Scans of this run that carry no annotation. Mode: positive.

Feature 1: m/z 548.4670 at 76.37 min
strong (>30%): 530.556 531.476 475.546
medium (5-30%): 488.398 512.524 306.178 489.340 490.477 471.437 476.314 474.536 540.230 491.453 513.504 461.239
weak (<5%): 383.375 338.416 493.196 405.386 495.489 454.444 516.831

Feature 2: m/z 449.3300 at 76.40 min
strong (>30%): 431.412 291.250 290.284 141.074 289.134
medium (5-30%): 432.463 389.305 391.372 308.253 433.263 309.262 413.430 99.126 441.198 407.450 361.328 403.451 430.299 327.778 375.433
weak (<5%): 348.759 292.292

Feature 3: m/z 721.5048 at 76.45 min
strong (>30%): 703.757 704.708 661.475 703.050 520.667
medium (5-30%): 548.786 633.334 521.800 685.654 686.746 677.661 595.557 705.650 549.882 465.531 663.665 662.619 437.477 398.703 449.203 659.956 356.289

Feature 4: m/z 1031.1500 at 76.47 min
strong (>30%): 1014.115 1013.226 971.275 723.739 958.203 995.236
medium (5-30%): 1003.267 915.875 944.799 849.651 927.982 997.672 1014.863 996.130 990.233 689.536 801.654 520.619 787.514 981.915 488.472 936.118

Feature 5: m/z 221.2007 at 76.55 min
strong (>30%): 203.202 161.131
medium (5-30%): 204.057 161.962 193.111 179.116 163.203 177.109 164.200 104.042 95.131 111.072 145.147 185.132
weak (<5%): 147.073 165.165 134.025 153.168 131.161 69.038 123.135 133.109

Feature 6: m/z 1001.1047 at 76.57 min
strong (>30%): 983.182 941.055
medium (5-30%): 964.897 984.091 885.959 966.053 826.461 969.514 831.694 533.588 914.185 754.773 606.792 686.816 939.315 811.781 255.149 649.793 628.039 943.269 967.016 959.135

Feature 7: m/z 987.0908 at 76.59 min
strong (>30%): 970.118 968.926
medium (5-30%): 926.720 928.104 909.073 971.022 951.331 929.023 870.905 927.421 900.247 749.934 868.050
weak (<5%): 637.416 952.360 913.645 942.732 955.848 953.816 941.634 953.104 439.265

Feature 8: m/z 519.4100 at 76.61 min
strong (>30%): 501.477
medium (5-30%): 459.257 461.420 502.591 281.121 460.402 503.293 483.558 484.455 443.464 181.089 485.300 313.294 457.889 433.978 406.413 431.466 473.441 429.446 445.518 415.346
weak (<5%): 387.282

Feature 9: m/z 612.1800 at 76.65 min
strong (>30%): 357.067 355.069 356.069
medium (5-30%): 221.084 299.061 149.044 239.094 417.034 285.009 301.058 287.006 402.981 281.050 420.992 223.080 283.048 222.084 300.062 241.091 491.053
weak (<5%): 167.055 286.010

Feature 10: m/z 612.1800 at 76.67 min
strong (>30%): 357.123 355.071 356.133
medium (5-30%): 595.373 594.527 579.209 373.243
weak (<5%): 593.654 221.147 371.182 281.078 554.492 223.144 417.126 283.257 282.110 222.213 267.052 576.401 552.430 372.258 415.288

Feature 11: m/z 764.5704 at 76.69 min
strong (>30%): 746.790
medium (5-30%): 747.794 729.675 690.731 704.667 686.673 706.619 623.475 491.551 748.754 606.108 720.446 619.611 434.392 728.840 576.557 408.477 531.585 688.735 477.066 498.663
weak (<5%): 519.684

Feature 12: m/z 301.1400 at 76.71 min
strong (>30%): 283.266 241.303
medium (5-30%): 242.164 179.204 284.220 275.245 255.110 199.257 271.158 216.090 113.083 224.165 142.161
weak (<5%): 245.299 189.990 225.157 257.254 167.112 207.123 117.136 174.045 151.842

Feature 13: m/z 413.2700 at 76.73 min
strong (>30%): 395.288 301.146
medium (5-30%): 396.365 269.233 353.376 255.277 377.247 355.280 378.307 128.900 171.093 281.266 371.330 397.198 325.221 302.200 404.660 357.331 169.968 379.331 327.183
weak (<5%): 313.316

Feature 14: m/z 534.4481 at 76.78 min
strong (>30%): 516.449 517.512 474.423
medium (5-30%): 476.424 499.420 492.694 475.472 416.198 525.268 498.442 348.280 446.361 178.149 447.517 460.795 518.447 458.490 413.360 449.456 491.352 477.544 387.312

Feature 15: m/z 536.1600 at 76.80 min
strong (>30%): 299.061 281.050 415.035 149.044
medium (5-30%): 359.027 167.055 476.868 344.975 221.083 503.105 223.063 341.017
weak (<5%): 239.094 417.856 225.042 320.917 297.082 326.963 477.868 147.064 355.070 283.029

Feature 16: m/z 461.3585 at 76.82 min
strong (>30%): 289.112 303.102 141.105 155.126 443.479 307.235
medium (5-30%): 321.312 99.102 401.376 403.453 444.423 255.296 83.092 149.062 387.262
weak (<5%): 113.089 425.459 167.069 452.914 385.364 420.271 402.360

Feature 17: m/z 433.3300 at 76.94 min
strong (>30%): 98.984
medium (5-30%): 210.949 208.952
weak (<5%): 320.918 149.023 109.100 212.946 123.116 100.987

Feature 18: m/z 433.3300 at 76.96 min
strong (>30%): 320.918 322.956 275.077 289.137
medium (5-30%): 141.115 415.337 416.308 127.092 307.235 433.327 319.007 293.173 85.110 149.039 209.045 321.991 210.943 345.076
weak (<5%): 375.243 99.062 397.207 324.031

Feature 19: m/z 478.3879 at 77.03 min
strong (>30%): 419.851 360.837 322.913
medium (5-30%): 304.901 123.079 109.100 460.404 264.983 95.087
weak (<5%): 238.028 379.390 212.162 218.892

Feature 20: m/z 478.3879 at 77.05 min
strong (>30%): 460.516 461.437
medium (5-30%): 418.335 419.463 443.403 462.330 459.344 450.361 442.490 469.496 393.195 391.254 433.300 415.470
weak (<5%): 432.355 421.208 434.318 463.862 390.339 402.184 405.277 293.304

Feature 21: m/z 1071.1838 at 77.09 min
strong (>30%): 1071.170 1053.170 1054.274
medium (5-30%): 970.075 1011.282 992.906 986.871 981.953 886.320 1004.951 997.288 1025.379 1028.261 942.089 766.899 1036.502 957.318 998.300
weak (<5%): 742.870 695.650 1062.244 925.187

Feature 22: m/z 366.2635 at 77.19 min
strong (>30%): 348.381 349.308
medium (5-30%): 324.342 306.309 330.309 331.310 308.152 305.695 321.270 307.292 238.908 322.297 309.120 318.827 338.038 180.092 260.256 295.276 265.204 302.770 292.011 208.073

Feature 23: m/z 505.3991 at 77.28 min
strong (>30%): 487.505
medium (5-30%): 445.373 496.804 447.359 283.147 469.464 281.086 488.443 417.215 359.362 393.398 415.130 463.162 428.479 429.230 378.350 207.178 411.416 363.362 379.454 407.729
weak (<5%): 151.126

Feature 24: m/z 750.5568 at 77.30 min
strong (>30%): 732.780 733.720
medium (5-30%): 690.749 577.690 732.116 692.622 665.646 364.360 562.572 633.096 714.509 459.798 674.817 620.478 576.721 647.898 741.661 672.783 706.677 688.897 590.549 699.790

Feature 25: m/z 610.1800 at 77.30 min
strong (>30%): 355.069
medium (5-30%): 221.084 299.061 285.009 239.094 149.045 415.036 281.050 400.984 418.994
weak (<5%): 167.055 489.055 591.661 344.975 373.079 266.998 225.042 371.100 297.333

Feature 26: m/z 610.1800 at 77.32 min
strong (>30%): 355.054
medium (5-30%): 591.738 371.078 577.157 281.038
weak (<5%): 593.319 221.035 592.676 355.965 267.046 415.159

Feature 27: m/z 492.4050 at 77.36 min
strong (>30%): 474.531 447.412 475.486
medium (5-30%): 434.385 435.364 432.358 433.469 483.680 457.427 325.355 332.273 405.336 450.462 343.266 446.529 383.266 404.265 407.461 464.516 416.481 430.507 330.098

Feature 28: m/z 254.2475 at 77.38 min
strong (>30%): 195.170 236.246 237.191
medium (5-30%): 100.100 194.204 155.065 169.154 212.147 114.116 198.175 221.223 208.210 218.234 122.104 226.164 209.204 166.203 196.036 220.085
weak (<5%): 127.154 164.144 219.240

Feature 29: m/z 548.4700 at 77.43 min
strong (>30%): 120.995 133.085 297.754 100.859 306.139 237.038 241.724 95.086 269.307 364.742 142.086 227.115 163.876 386.198

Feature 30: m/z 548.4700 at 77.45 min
strong (>30%): 531.450 475.481 530.528 489.456
medium (5-30%): 471.400 540.244 488.565 490.442 513.461 461.494 380.296 532.274 306.307 539.306 487.947 361.271 432.683 362.223 515.664 512.600 450.993 429.398

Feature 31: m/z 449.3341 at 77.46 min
strong (>30%): 431.397 291.227 290.215 141.092 142.163
medium (5-30%): 391.323 308.294 432.509 85.075 389.259 309.289 433.295 307.335 361.308
weak (<5%): 227.022 395.436 405.480 373.439 150.935 339.318 404.687 319.216

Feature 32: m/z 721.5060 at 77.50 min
strong (>30%): 703.736 702.937 704.700 595.572 663.503 661.340
medium (5-30%): 705.650 596.864 685.687 594.677 647.619 686.817 603.729 580.687 633.596 684.882 659.832 606.770 643.732 529.430 690.896 635.814

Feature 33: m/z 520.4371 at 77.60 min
strong (>30%): 503.401 502.494
medium (5-30%): 504.284 371.340 460.481 435.456 484.441 462.440 485.355 474.503 446.398
weak (<5%): 461.403 490.523 422.478 407.494 478.506 511.545 428.287 445.353 463.351 426.440 447.360

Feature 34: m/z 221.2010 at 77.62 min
strong (>30%): 203.219
medium (5-30%): 160.907 163.204 204.253 151.157 193.203 165.178 149.174 133.132 177.196 113.104
weak (<5%): 185.062 165.948 152.130 147.114 178.190

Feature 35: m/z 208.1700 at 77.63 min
strong (>30%): 208.169
weak (<5%): 166.159 148.112

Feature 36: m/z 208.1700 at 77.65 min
strong (>30%): 191.166 149.184 150.887
medium (5-30%): 173.107 125.923 163.102 110.136 152.071 165.038 116.072

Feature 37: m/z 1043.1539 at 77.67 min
strong (>30%): 1026.325 1025.197 983.068
medium (5-30%): 969.526 985.395 928.275 1007.898 668.755 663.594 870.854 897.455 917.987 856.292 823.159 954.958 984.055 774.097 831.098 872.241 939.599 898.083 964.413

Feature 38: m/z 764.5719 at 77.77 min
strong (>30%): 746.793 747.660
medium (5-30%): 679.627 745.934 623.595 706.665 704.768 705.620 748.644 633.857 704.004 729.702 586.609 707.732 692.695 665.362 603.202 734.651 534.418 559.560 720.713 591.482

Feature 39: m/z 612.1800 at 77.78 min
strong (>30%): 357.066 285.009 287.006 149.044 221.083 355.068 299.061 239.094 356.070 286.009 301.058 402.981
medium (5-30%): 281.050 167.055 223.080 420.992 283.048 300.060 151.041 346.974 241.090 417.034

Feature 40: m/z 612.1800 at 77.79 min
strong (>30%): 357.082 355.101 356.097
medium (5-30%): 595.374 579.292 594.586 373.194 283.127 593.674 357.783 221.145
weak (<5%): 281.142 372.215 371.023 223.074 417.200 491.149 282.132 552.560 578.624 221.965 554.538

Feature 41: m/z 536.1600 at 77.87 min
strong (>30%): 299.061 281.050 415.035 149.044
medium (5-30%): 359.028 476.868 167.055 344.975 503.106 223.063 221.084 341.017 417.856 239.094
weak (<5%): 320.918 297.081 326.964 147.065 225.043 451.862 358.845 355.069

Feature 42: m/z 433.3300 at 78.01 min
strong (>30%): 98.984
medium (5-30%): 210.949 208.952 320.918
weak (<5%): 322.915 212.946 149.023 318.921 137.057 95.085

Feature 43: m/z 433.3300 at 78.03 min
strong (>30%): 320.962 322.965 275.180 289.288 415.423 141.119
medium (5-30%): 416.413 127.082 85.090 319.065 293.313 307.314 211.035 321.982 149.074 99.103 345.262 373.319 397.352 329.278
weak (<5%): 323.994 208.983

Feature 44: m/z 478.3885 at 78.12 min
strong (>30%): 419.851 322.913 360.838
medium (5-30%): 304.904 95.085 263.899 109.101
weak (<5%): 281.909 102.128 123.117 167.993 255.120 99.884 434.710 452.958 419.426 141.092 219.793 316.118 366.859 192.097 406.688

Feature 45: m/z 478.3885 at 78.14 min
strong (>30%): 460.305 461.310
medium (5-30%): 418.341 419.303 420.310 416.313 443.256 421.363 417.425 437.221 404.313 436.500 391.359 393.271 378.241 435.169 448.969 447.804 440.452 364.367 371.144
weak (<5%): 360.955

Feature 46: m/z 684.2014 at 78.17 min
strong (>30%): 359.027 341.017 149.044 225.042 221.083 285.009 355.069
medium (5-30%): 299.061 239.094 552.606 167.055 281.051 400.984 418.994 324.985 429.087 223.063
weak (<5%): 266.998 342.995 132.138 147.065 207.030

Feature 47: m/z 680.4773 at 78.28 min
strong (>30%): 662.658 663.606 624.552
medium (5-30%): 620.603 645.746 622.317 661.987 644.783 492.733 591.880 508.007 627.777 593.592 623.399 636.856 494.460 635.553 604.528 637.490 537.402 648.817 491.386

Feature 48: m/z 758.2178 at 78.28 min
strong (>30%): 299.061 149.044 359.027 281.050 184.073 221.083 225.042 341.016 344.976
medium (5-30%): 167.055 285.009 415.034 239.094 355.069
weak (<5%): 147.064 326.964 283.260 324.987 460.951 266.997 95.085 418.995

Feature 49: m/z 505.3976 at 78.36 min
strong (>30%): 487.497
medium (5-30%): 445.316 488.442 447.363 283.152 497.240 469.431 417.160 281.259 459.410 379.339
weak (<5%): 223.238 464.546 443.373 307.277 165.181 427.371 347.413 429.480 470.436 431.279 457.501

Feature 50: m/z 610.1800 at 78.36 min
strong (>30%): 355.069
medium (5-30%): 221.083 299.061 285.009 239.094 149.044 415.035 281.050 400.984 418.994
weak (<5%): 489.054 167.055 344.975 371.100 373.080 266.997 591.662 225.042

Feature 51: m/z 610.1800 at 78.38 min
strong (>30%): 355.050
medium (5-30%): 371.099 577.181
weak (<5%): 355.761 281.034 593.318 591.674 592.576 221.045 266.965

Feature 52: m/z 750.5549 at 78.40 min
strong (>30%): 732.742 733.718 690.523
medium (5-30%): 714.672 732.109 390.458 656.857 663.641 674.380 605.435 706.804 416.462 578.639 676.137 692.849 693.597 197.081 392.282 650.717 715.913 669.895 704.884

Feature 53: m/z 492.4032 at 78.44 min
strong (>30%): 474.466 447.459 475.385
medium (5-30%): 434.298 433.312 432.416 456.446 483.673 457.405 404.399 343.200 430.366 407.231 325.302 392.379 448.357 418.359
weak (<5%): 416.431 450.456 435.281 446.359 344.338

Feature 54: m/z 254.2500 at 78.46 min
strong (>30%): 195.145 236.175 237.107
medium (5-30%): 100.117 169.210 194.243 86.111 114.057 212.242 154.161 196.047 218.248 155.068 152.093 208.205 210.064 180.184 222.205 235.250 137.135
weak (<5%): 211.147 135.100

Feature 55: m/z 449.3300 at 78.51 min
strong (>30%): 431.448 291.206 290.229 142.151 141.077
medium (5-30%): 389.467 432.399 309.263 391.400 433.297 308.255 361.322 143.130 364.165 408.332 179.208 407.349 288.352 405.443 434.532
weak (<5%): 375.391 371.279

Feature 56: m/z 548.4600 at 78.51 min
strong (>30%): 133.086 120.997 255.116 438.735 175.140 162.097

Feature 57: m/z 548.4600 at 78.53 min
strong (>30%): 530.437 531.479 475.382
medium (5-30%): 488.450 489.397 471.296 461.053 513.491 490.425 491.376 362.284 512.516 418.345 305.125 464.327 503.496 360.211 532.538 417.440 450.483 501.560 540.010

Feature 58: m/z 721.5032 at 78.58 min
strong (>30%): 703.748 704.778 661.602 702.909
medium (5-30%): 595.615 663.810 660.787 678.506 647.591 705.676 675.729 591.656 662.622 636.276 596.592 677.720 533.548 435.344 373.283 601.623 523.464 650.633

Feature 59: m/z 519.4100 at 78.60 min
strong (>30%): 501.473
medium (5-30%): 461.367 502.562 503.195 459.214 483.554 313.252 445.427 484.435 387.259 510.553 281.265 431.301
weak (<5%): 267.126 475.556 435.096 327.265 460.389 299.116 363.383 477.458 193.213

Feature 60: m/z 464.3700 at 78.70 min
strong (>30%): 447.271 446.436
medium (5-30%): 405.320 455.984 406.330 391.348 404.159 379.985 448.255 429.417 336.285
weak (<5%): 377.330 419.398 452.122 428.435 445.530 332.205 310.684 331.299 421.200 363.335 350.420

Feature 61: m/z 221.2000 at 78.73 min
strong (>30%): 203.133
medium (5-30%): 161.185 165.094 175.201 163.172 179.184 118.131 185.063 204.165 136.026 176.795 137.055 123.147 133.138
weak (<5%): 151.181 121.033 189.163 149.164 111.075 216.952 153.151

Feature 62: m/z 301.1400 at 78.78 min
strong (>30%): 283.226
medium (5-30%): 241.161 259.205 243.071 255.317 188.967 273.324 191.118 113.138 281.309 247.188 245.187 285.254 242.201 286.847 179.109 155.081 171.160 265.095 282.209 163.191 149.032

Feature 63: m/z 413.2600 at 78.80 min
strong (>30%): 301.207 395.371
medium (5-30%): 396.322 353.320 269.198 255.285 273.292 302.244 377.417 313.282 371.389 369.225
weak (<5%): 339.372 251.246 355.274 357.387 171.030 329.355 378.430 129.127 189.137 335.335

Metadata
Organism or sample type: Homo sapiens
MS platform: LTQ Orbitrap Velos
Study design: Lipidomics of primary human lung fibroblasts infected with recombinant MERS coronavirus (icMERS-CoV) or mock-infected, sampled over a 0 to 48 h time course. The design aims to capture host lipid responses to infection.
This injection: material: primary lung fibroblasts; time: 36 h; treatment: icMERS-CoV infection; method: lipidomics LC-MS/MS, HSST3 column, positive mode
Title: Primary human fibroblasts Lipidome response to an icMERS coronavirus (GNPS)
